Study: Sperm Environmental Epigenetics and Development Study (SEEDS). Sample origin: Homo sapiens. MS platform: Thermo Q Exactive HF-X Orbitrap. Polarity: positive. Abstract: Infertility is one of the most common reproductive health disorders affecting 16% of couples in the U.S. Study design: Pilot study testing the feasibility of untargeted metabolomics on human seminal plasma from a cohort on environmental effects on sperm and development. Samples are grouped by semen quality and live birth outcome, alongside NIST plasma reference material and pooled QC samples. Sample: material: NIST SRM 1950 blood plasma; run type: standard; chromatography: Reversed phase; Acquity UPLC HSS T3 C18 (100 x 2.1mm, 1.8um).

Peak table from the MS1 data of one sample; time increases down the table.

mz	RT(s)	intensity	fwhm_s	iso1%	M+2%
182.9904	241	1.4e5	15	-	-
146.1178	242	1.5e6	6	-	-
134.9949	242	2.9e5	9	-	-
113.0233	245	2.3e5	18	-	-
127.0501	245	2.1e5	12	-	-
89.9624	245	1.4e5	25	-	-
235.0802	245	1.4e5	12	-	-
109.9672	245	1.2e5	15	-	-
101.1075	245	1.1e5	9	-	-
128.0820	245	1.1e5	11	-	-
150.9690	247	1.2e7	18	-	-
84.9598	247	1.0e7	11	-	-
166.9850	247	4.9e6	9	-	-
126.0551	247	4.4e5	11	-	-
166.0863	247	3.5e5	11	-	-
90.0373	248	1.2e5	15	-	-
255.9698	248	1.2e5	26	-	-
99.0418	251	1.6e6	364	-	-
398.4734	251	2.3e5	8	-	-
127.1119	251	1.9e5	109	-	-
137.0009	251	1.5e5	24	-	-
139.0732	253	7.3e6	6	-	-
83.0216	253	4.9e6	110	-	-
125.0391	253	4.7e6	90	-	-
149.9721	253	5.6e5	734	-	-
121.0175	253	3.6e5	24	-	-
259.9646	253	3.5e5	312	-	-
398.7241	253	1.9e5	6	-	-
162.1126	253	1.3e5	20	-	-
182.9907	253	1.2e5	17	-	-
119.9870	253	1.1e5	17	-	-
223.0637	255	1.1e7	8	-	-
157.9780	255	5.7e5	321	-	-
164.9887	255	3.5e5	53	-	-
163.9808	255	2.3e5	49	-	-
149.0158	255	2.1e5	20	-	-
157.0837	256	6.2e6	6	-	-
173.0246	256	1.7e5	23	-	-
158.0967	256	1.2e5	46	-	-
140.0683	258	8.6e6	193	4	-
111.0442	258	3.5e6	6	-	-
203.0538	258	3.1e6	6	-	-
151.0368	258	2.8e6	6	-	-
176.0741	258	1.5e6	8	-	-
145.0497	258	1.1e6	18	-	-
414.2697	258	1.5e5	50	-	-
160.1335	258	1.5e5	20	-	-
242.9293	258	1.4e5	11	-	-
152.0087	258	1.4e5	12	-	-
108.9594	258	1.3e5	18	-	-
217.1046	259	3.3e6	5	-	-
146.1177	259	3.1e6	5	-	-
121.0286	259	5.3e5	8	-	-
126.0552	261	2.0e6	6	-	-
218.1081	261	1.4e6	9	-	-
89.9619	261	1.5e5	39	-	-
141.0524	264	9.0e6	6	-	-
203.0228	264	7.5e6	6	-	-
218.9952	264	5.0e6	6	-	-
235.0490	264	4.5e6	6	-	-
127.0391	264	8.1e5	19	-	-
123.0442	264	7.1e5	15	-	-
227.0395	264	6.0e5	5	-	-
134.0602	265	4.2e6	4	-	-
120.0810	265	1.1e6	6	-	-
156.0423	265	9.5e5	64	-	-
166.0864	265	5.3e5	13	-	-
127.0504	265	2.6e5	278	-	-
148.0388	267	3.1e5	13	-	-
128.0820	267	1.2e5	8	-	-
223.0637	268	1.2e7	42	-	-
130.0653	268	1.0e7	4	-	-
160.0758	268	6.5e6	4	-	-
118.0864	268	5.1e6	169	-	-
237.0794	268	4.7e6	413	-	-
91.0543	268	3.9e6	4	-	-
153.0072	268	9.7e5	226	-	-
143.0697	268	6.5e5	8	-	-
238.0789	268	6.5e5	283	-	-
239.0761	268	4.8e5	305	-	-
313.0773	268	3.5e5	188	-	-
107.9717	268	3.2e5	575	-	-
193.0289	268	2.4e5	71	-	-
185.0786	268	2.4e5	28	-	-
297.0461	268	1.8e5	71	-	-
169.0472	269	1.4e6	7	-	-
136.1123	269	3.3e5	45	-	-
150.9690	272	1.1e7	34	-	-
84.9598	272	1.1e7	25	-	-
134.1177	272	9.7e6	34	-	-
166.9850	272	6.0e6	27	-	-
159.0133	272	5.6e6	133	-	-
125.0391	272	5.2e6	42	-	-
127.0348	272	3.9e6	110	-	-
175.9886	272	1.4e6	298	-	-
144.9977	272	9.4e5	60	-	-
201.0734	272	6.4e5	9	-	-
143.0541	272	5.2e5	65	-	-
172.9926	272	3.3e5	39	-	-
219.0542	275	6.4e5	6	-	-
140.0708	275	1.4e5	15	-	-
255.9698	275	1.4e5	15	-	-
153.0524	277	1.8e6	37	-	-
129.0547	277	1.3e6	6	-	-
173.0334	277	1.6e5	30	-	-
152.0079	277	1.6e5	11	-	-
176.0741	278	4.4e6	6	-	-
134.9947	278	3.2e5	62	-	-
186.0121	278	1.5e5	21	-	-
145.9667	278	1.2e5	8	-	-
84.9597	280	9.9e6	11	-	-
113.0232	280	2.0e5	9	-	-
157.0473	280	1.6e5	106	-	-
168.0639	280	1.4e5	17	-	-
162.1125	280	1.4e5	11	-	-
155.0680	281	1.3e6	6	-	-
145.0497	281	1.0e6	11	-	-
208.9900	281	1.8e5	6	-	-
112.0758	281	1.7e5	56	-	-
139.0754	281	1.5e5	12	-	-
107.0524	281	1.2e5	12	-	-
101.0598	283	1.5e6	6	-	-
164.9874	283	6.6e5	19	-	-
163.9800	283	2.1e5	30	-	-
127.0391	284	1.4e6	17	-	-
121.0285	284	1.2e6	4	-	-
167.0315	284	7.9e5	6	-	-
185.1150	284	2.6e5	23	-	-
103.0615	284	1.1e5	24	-	-
187.0942	286	2.0e6	6	-	-
165.0523	286	3.1e5	27	-	-
223.0941	286	1.3e5	12	-	-
123.0555	286	1.3e5	18	-	-
75.0999	286	1.2e5	14	-	-
188.0707	288	8.1e6	6	-	-
181.0472	288	1.2e6	6	-	-
146.0602	288	9.7e5	6	-	-
113.0598	288	7.1e5	80	-	-
144.0810	288	6.0e5	6	-	-
71.0492	288	1.7e5	26	-	-
626.8497	288	1.7e5	9	-	-
101.1074	288	1.3e5	23	-	-
113.0233	289	1.9e5	26	-	-
163.9735	289	1.6e5	14	-	-
152.0084	289	1.5e5	15	-	-
84.9597	290	9.9e6	17	-	-
183.0993	290	1.5e5	23	-	-
186.9912	290	1.3e5	32	-	-
183.0268	290	1.1e5	20	-	-
181.0836	292	1.8e6	31	9	-
199.0578	292	8.3e5	6	-	-
159.0651	292	2.8e5	20	-	-
369.3516	292	1.5e5	9	-	-
160.1334	292	1.4e5	15	-	-
414.2696	292	1.3e5	14	-	-
172.1333	294	8.2e6	4	-	-
154.1228	294	1.2e6	4	-	-
94.0652	294	1.3e5	29	-	-
213.0734	295	3.3e5	6	-	-
199.0942	295	2.6e5	9	-	-
227.0890	295	2.2e5	47	-	-
155.1068	295	1.8e5	66	-	-
99.0805	299	7.7e6	263	-	-
73.0649	299	6.7e6	26	-	-
135.1017	299	9.5e5	15	-	-
181.0493	299	2.6e5	129	-	-
152.0081	299	1.9e5	15	-	-
297.0461	299	1.6e5	69	-	-
154.0476	299	1.2e5	12	-	-
195.0630	303	6.4e5	35	-	-
182.0789	303	4.7e5	11	-	-
152.9473	303	1.9e5	60	-	-
137.0009	303	1.8e5	32	-	-
75.0999	303	1.5e5	26	-	-
113.0962	303	1.4e5	20	-	-
73.0649	304	7.7e6	11	-	-
203.0539	304	5.6e6	4	-	-
246.1700	304	5.3e6	6	13	-
150.9690	306	8.9e6	12	-	-
172.9924	306	2.0e5	17	-	-
120.9594	306	1.6e5	31	-	-
83.0856	306	1.6e5	30	-	-
223.0638	307	8.6e6	131	-	-
136.9897	307	5.8e6	110	-	-
158.1178	307	2.6e6	5	-	-
119.0217	307	2.4e5	298	-	-
626.8497	307	2.1e5	18	-	-
134.1177	309	9.9e6	12	-	-
114.0915	309	3.9e6	32	6	-
275.1101	309	3.7e6	6	-	-
136.0735	309	2.6e6	17	-	-
179.0680	309	1.1e6	49	-	-
116.1435	309	1.7e5	20	-	-
145.0497	310	9.1e5	21	-	-
103.0948	310	1.8e5	57	-	-
189.0159	310	1.6e5	14	-	-
467.8746	310	1.4e5	21	-	-
298.0861	310	1.4e5	15	-	-
174.9915	312	4.2e5	29	-	-
144.0810	312	2.6e5	34	-	-
